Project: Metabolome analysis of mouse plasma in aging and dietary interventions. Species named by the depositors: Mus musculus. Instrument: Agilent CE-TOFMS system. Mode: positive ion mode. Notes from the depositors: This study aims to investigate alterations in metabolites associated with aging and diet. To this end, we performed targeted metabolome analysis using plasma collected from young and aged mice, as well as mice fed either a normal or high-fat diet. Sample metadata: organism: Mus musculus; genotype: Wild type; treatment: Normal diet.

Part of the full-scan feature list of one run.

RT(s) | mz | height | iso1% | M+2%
2842 | 263.004 | 2.7e3 | - | -
2842 | 116.986 | 6.1e3 | - | -
2842 | 135.002 | 5.8e3 | - | -
2842 | 162.996 | 4.2e3 | - | -
2842 | 193.036 | 3.2e3 | - | -
2842 | 87.079 | 2.6e3 | - | -
2843 | 151.095 | 3.4e3 | - | -
2843 | 175.024 | 3.2e3 | - | -
2844 | 66.837 | 3.5e3 | - | -
2844 | 67.370 | 2.5e3 | - | -
2845 | 93.054 | 4.9e3 | - | -
2846 | 107.069 | 3.9e3 | - | -
2846 | 215.019 | 5.2e3 | - | -
2846 | 68.018 | 3.9e3 | - | -
2847 | 66.540 | 4.9e3 | - | -
2847 | 93.088 | 4.5e3 | - | -
2848 | 117.010 | 2.9e3 | - | -
2850 | 457.353 | 2.9e3 | - | -
2850 | 93.092 | 4.6e3 | - | -
2851 | 66.898 | 3.3e3 | - | -
2852 | 66.625 | 4.4e3 | - | -
2852 | 84.961 | 2.9e3 | - | -
2854 | 67.328 | 2.6e3 | - | -
2855 | 93.050 | 5.0e3 | - | -
2855 | 74.135 | 2.7e3 | - | -
2856 | 66.029 | 9.1e3 | - | -
2856 | 66.357 | 6.0e3 | - | -
2857 | 66.785 | 3.8e3 | - | -
2858 | 65.902 | 9.6e3 | - | -
2858 | 297.239 | 2.6e3 | 24 | -
2858 | 134.997 | 4.8e3 | - | -
2858 | 66.709 | 4.0e3 | - | -
2860 | 107.073 | 4.2e3 | - | -
2860 | 64.980 | 2.5e3 | - | -
2861 | 65.813 | 1.3e4 | - | -
2861 | 67.313 | 2.7e3 | - | -
2862 | 135.002 | 6.1e3 | - | -
2862 | 162.991 | 4.2e3 | - | -
2864 | 425.213 | 6.8e3 | - | -
2864 | 66.634 | 4.4e3 | - | -
2864 | 66.024 | 9.0e3 | - | -
2864 | 66.898 | 3.2e3 | - | -
2866 | 66.230 | 8.0e3 | - | -
2866 | 66.413 | 5.8e3 | - | -
2866 | 67.418 | 2.5e3 | - | -
2867 | 64.018 | 4.1e3 | - | -
2868 | 165.059 | 3.7e3 | - | -
2868 | 74.136 | 2.6e3 | - | -
2868 | 67.021 | 3.2e3 | - | -
2869 | 162.995 | 4.4e3 | - | -
2870 | 83.149 | 3.0e3 | - | -
2871 | 66.390 | 6.0e3 | - | -
2871 | 68.021 | 4.0e3 | - | -
2872 | 425.220 | 6.0e3 | - | -
2872 | 66.728 | 3.9e3 | - | -
2872 | 164.985 | 2.5e3 | - | -
2873 | 66.493 | 5.3e3 | - | -
2873 | 66.615 | 4.5e3 | - | -
2873 | 67.219 | 2.9e3 | - | -
2873 | 68.080 | 2.9e3 | - | -
2874 | 66.841 | 3.4e3 | - | -
2874 | 66.258 | 7.8e3 | - | -
2874 | 457.345 | 2.7e3 | - | -
2875 | 297.245 | 2.8e3 | - | -
2876 | 66.333 | 6.5e3 | - | -
2876 | 74.136 | 2.6e3 | - | -
2878 | 66.973 | 3.1e3 | - | -
2878 | 297.239 | 2.7e3 | - | -
2878 | 385.292 | 2.7e3 | - | -
2880 | 116.997 | 4.7e3 | - | -
2880 | 65.822 | 1.2e4 | - | -
2880 | 66.390 | 6.2e3 | - | -
2880 | 93.050 | 5.3e3 | - | -
2881 | 66.249 | 7.6e3 | - | -
2882 | 151.089 | 4.1e3 | - | -
2882 | 125.039 | 3.0e3 | - | -
2882 | 135.023 | 2.6e3 | - | -
2884 | 116.986 | 4.6e3 | - | -
2885 | 93.090 | 4.7e3 | - | -
2885 | 165.059 | 3.6e3 | - | -
2885 | 87.080 | 2.7e3 | - | -
2886 | 134.997 | 5.0e3 | - | -
2886 | 162.991 | 4.2e3 | - | -
2886 | 135.027 | 2.6e3 | - | -
2887 | 425.220 | 6.7e3 | - | -
2887 | 97.171 | 6.4e3 | - | -
2887 | 369.295 | 4.2e3 | - | -
2887 | 107.073 | 3.8e3 | - | -
2887 | 83.149 | 3.2e3 | - | -
2888 | 68.075 | 2.8e3 | - | -
2889 | 68.017 | 3.8e3 | - | -
2890 | 51.106 | 2.6e3 | - | -
2890 | 297.246 | 2.5e3 | - | -
2891 | 64.980 | 2.5e3 | - | -
2892 | 135.002 | 6.1e3 | - | -
2892 | 165.063 | 4.1e3 | - | -
2892 | 162.995 | 4.1e3 | - | -
2893 | 67.204 | 3.1e3 | - | -
2894 | 64.017 | 4.2e3 | - | -
2894 | 151.095 | 3.7e3 | - | -
